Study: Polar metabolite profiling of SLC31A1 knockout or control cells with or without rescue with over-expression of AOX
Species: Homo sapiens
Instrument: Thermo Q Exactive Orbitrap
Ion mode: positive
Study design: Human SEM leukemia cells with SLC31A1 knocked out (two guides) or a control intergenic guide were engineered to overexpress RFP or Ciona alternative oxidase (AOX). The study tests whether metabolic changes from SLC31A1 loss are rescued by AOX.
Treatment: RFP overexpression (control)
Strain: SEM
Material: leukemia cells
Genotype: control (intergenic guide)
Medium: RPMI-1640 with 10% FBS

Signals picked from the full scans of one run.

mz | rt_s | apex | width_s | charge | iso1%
462.819 | 1097 | 1.5e6 | 15 | 1 | 6
418.855 | 1097 | 8.5e5 | 15 | - | -
568.782 | 1097 | 7.3e5 | 13 | - | -
440.837 | 1097 | 7.2e5 | 15 | - | -
480.856 | 1097 | 6.2e5 | 13 | - | -
502.838 | 1097 | 5.7e5 | 13 | - | -
74.096 | 1097 | 5.2e5 | 9 | - | -
542.858 | 1097 | 5.0e5 | 15 | - | -
564.836 | 1097 | 4.3e5 | 13 | - | -
524.820 | 1097 | 4.1e5 | 15 | - | -
396.872 | 1097 | 4.0e5 | 16 | - | -
670.801 | 1097 | 3.8e5 | 13 | - | -
250.891 | 1098 | 1.1e7 | 19 | 1 | 2
334.873 | 1098 | 1.6e6 | 18 | - | -
312.891 | 1098 | 8.0e5 | 21 | - | -
268.902 | 1098 | 6.0e5 | 21 | - | -
186.918 | 1098 | 4.0e5 | 23 | - | -
184.920 | 1100 | 4.8e6 | 27 | - | -
224.912 | 1100 | 8.6e5 | 23 | - | -
228.909 | 1101 | 4.5e5 | 23 | - | -
144.927 | 1103 | 4.0e7 | 27 | 1 | 1
372.828 | 1103 | 1.6e6 | 23 | 1 | 5
478.793 | 1103 | 7.1e5 | 20 | - | -
268.863 | 1103 | 6.7e5 | 21 | - | -
306.857 | 1104 | 3.1e6 | 21 | - | -
412.821 | 1104 | 9.7e5 | 24 | 1 | 7
350.847 | 1104 | 5.8e5 | 23 | - | -
308.855 | 1104 | 4.0e5 | 21 | - | -
266.865 | 1106 | 4.5e6 | 21 | - | -
78.956 | 1106 | 3.2e6 | 29 | - | -
200.894 | 1106 | 2.0e6 | 21 | - | -
388.802 | 1106 | 6.1e5 | 18 | - | -
428.794 | 1106 | 4.2e5 | 23 | - | -
160.901 | 1109 | 1.5e7 | 21 | 1 | 1
176.875 | 1109 | 2.1e6 | 18 | - | -
94.930 | 1109 | 1.3e6 | 20 | - | -
282.839 | 1109 | 1.3e6 | 20 | 1 | 3
322.831 | 1109 | 9.4e5 | 18 | - | -
178.873 | 1109 | 4.6e5 | 17 | - | -
146.165 | 1130 | 1.0e6 | 92 | - | -
74.096 | 1132 | 5.9e5 | 98 | - | -
446.845 | 1141 | 3.8e5 | 36 | 1 | 6
128.954 | 1185 | 1.8e6 | 13 | - | -
212.095 | 1199 | 5.1e5 | 96 | 1 | 8
